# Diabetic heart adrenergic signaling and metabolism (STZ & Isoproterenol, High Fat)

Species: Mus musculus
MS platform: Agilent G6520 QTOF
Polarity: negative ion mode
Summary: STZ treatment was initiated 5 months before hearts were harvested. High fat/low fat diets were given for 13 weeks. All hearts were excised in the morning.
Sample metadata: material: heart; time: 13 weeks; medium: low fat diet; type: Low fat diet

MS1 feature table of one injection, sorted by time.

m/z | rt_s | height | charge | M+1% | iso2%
249.019 | 938 | 8.0e2 | - | - | -
173.948 | 938 | 7.7e2 | - | - | -
78.953 | 939 | 1.7e3 | - | - | -
244.046 | 939 | 9.7e2 | - | - | -
182.047 | 940 | 3.4e3 | - | - | -
96.962 | 942 | 2.6e3 | - | - | -
122.969 | 942 | 1.9e3 | - | - | -
274.039 | 942 | 1.2e3 | - | - | -
95.954 | 942 | 1.1e3 | - | - | -
339.018 | 942 | 8.8e2 | - | - | -
218.023 | 942 | 8.0e2 | - | - | -
242.066 | 943 | 1.9e3 | - | - | -
167.024 | 943 | 9.9e2 | - | - | -
501.238 | 943 | 7.4e2 | - | - | -
344.015 | 945 | 1.3e3 | - | - | -
489.253 | 945 | 1.1e3 | - | - | -
214.902 | 945 | 1.1e3 | - | - | -
272.074 | 946 | 1.7e3 | - | - | -
461.253 | 946 | 1.4e3 | - | - | -
515.264 | 946 | 7.6e2 | - | - | -
308.060 | 947 | 1.9e3 | - | - | -
328.041 | 947 | 1.8e3 | - | - | -
390.232 | 948 | 7.9e2 | - | - | -
325.008 | 950 | 1.8e3 | 1 | 20 | -
345.073 | 950 | 1.4e3 | - | - | -
253.203 | 951 | 8.1e2 | - | - | -
132.926 | 951 | 7.5e2 | - | - | -
581.342 | 952 | 9.8e2 | - | - | -
196.893 | 952 | 9.6e2 | - | - | -
416.252 | 952 | 7.7e2 | - | - | -
344.017 | 953 | 9.8e2 | - | - | -
249.022 | 953 | 9.1e2 | - | - | -
388.113 | 953 | 8.3e2 | - | - | -
282.235 | 955 | 7.6e2 | - | - | -
470.238 | 957 | 8.3e2 | - | - | -
463.250 | 958 | 8.4e2 | - | - | -
173.946 | 958 | 8.0e2 | - | - | -
327.002 | 959 | 8.3e2 | - | - | -
174.945 | 959 | 8.2e2 | - | - | -
176.032 | 960 | 7.8e2 | - | - | -
248.960 | 963 | 8.1e2 | - | - | -
470.233 | 964 | 8.3e2 | - | - | -
194.897 | 965 | 1.9e3 | - | - | -
280.221 | 965 | 1.0e3 | - | - | -
173.949 | 965 | 8.4e2 | - | - | -
959.934 | 967 | 1.1e3 | - | - | -
174.945 | 967 | 7.8e2 | - | - | -
282.237 | 967 | 7.6e2 | - | - | -
441.111 | 970 | 1.3e3 | - | - | -
308.064 | 970 | 9.3e2 | - | - | -
364.872 | 971 | 8.6e2 | - | - | -
447.255 | 973 | 1.1e3 | - | - | -
488.258 | 973 | 7.5e2 | - | - | -
141.006 | 974 | 8.2e2 | - | - | -
287.896 | 975 | 8.4e2 | - | - | -
916.431 | 976 | 8.1e2 | 2 | 92 | -
489.255 | 979 | 1.2e3 | - | - | -
515.262 | 979 | 7.6e2 | - | - | -
78.953 | 980 | 1.3e3 | - | - | -
880.912 | 981 | 7.5e2 | 2 | 119 | -
959.939 | 982 | 1.1e3 | - | - | -
463.260 | 982 | 8.3e2 | - | - | -
503.252 | 983 | 9.1e2 | - | - | -
174.947 | 984 | 7.5e2 | - | - | -
339.020 | 985 | 7.7e2 | - | - | -
287.895 | 986 | 1.2e3 | - | - | -
327.006 | 987 | 7.5e2 | - | - | -
449.270 | 988 | 1.3e3 | - | - | -
345.072 | 988 | 1.1e3 | - | - | -
162.827 | 988 | 7.9e2 | - | - | -
434.276 | 994 | 9.3e2 | - | - | -
122.960 | 998 | 1.8e3 | - | - | -
282.238 | 998 | 9.6e2 | - | - | -
449.267 | 1000 | 1.0e3 | - | - | -
220.875 | 1000 | 8.5e2 | - | - | -
693.944 | 1002 | 7.8e2 | - | - | -
336.881 | 1004 | 7.4e2 | - | - | -
501.238 | 1006 | 8.7e2 | - | - | -
435.268 | 1010 | 8.2e2 | - | - | -
197.795 | 1011 | 8.6e2 | - | - | -
134.884 | 1012 | 1.3e3 | - | - | -
390.234 | 1013 | 8.2e2 | - | - | -
828.959 | 1014 | 1.3e3 | - | - | -
194.896 | 1015 | 1.9e3 | - | - | -
487.261 | 1016 | 2.3e3 | - | - | -
196.891 | 1016 | 1.4e3 | - | - | -
282.236 | 1016 | 9.6e2 | - | - | -
709.914 | 1017 | 1.5e3 | - | - | -
447.252 | 1018 | 1.1e3 | - | - | -
214.902 | 1019 | 1.5e3 | - | - | -
345.070 | 1020 | 9.7e2 | - | - | -
174.943 | 1020 | 9.1e2 | - | - | -
938.965 | 1021 | 9.2e2 | - | - | -
310.886 | 1022 | 1.2e3 | - | - | -
196.893 | 1022 | 9.9e2 | - | - | -
287.898 | 1023 | 1.2e3 | - | - | -
325.007 | 1024 | 1.4e3 | - | - | -
336.879 | 1024 | 9.8e2 | - | - | -
258.907 | 1025 | 2.0e3 | - | - | -
463.250 | 1025 | 9.2e2 | - | - | -
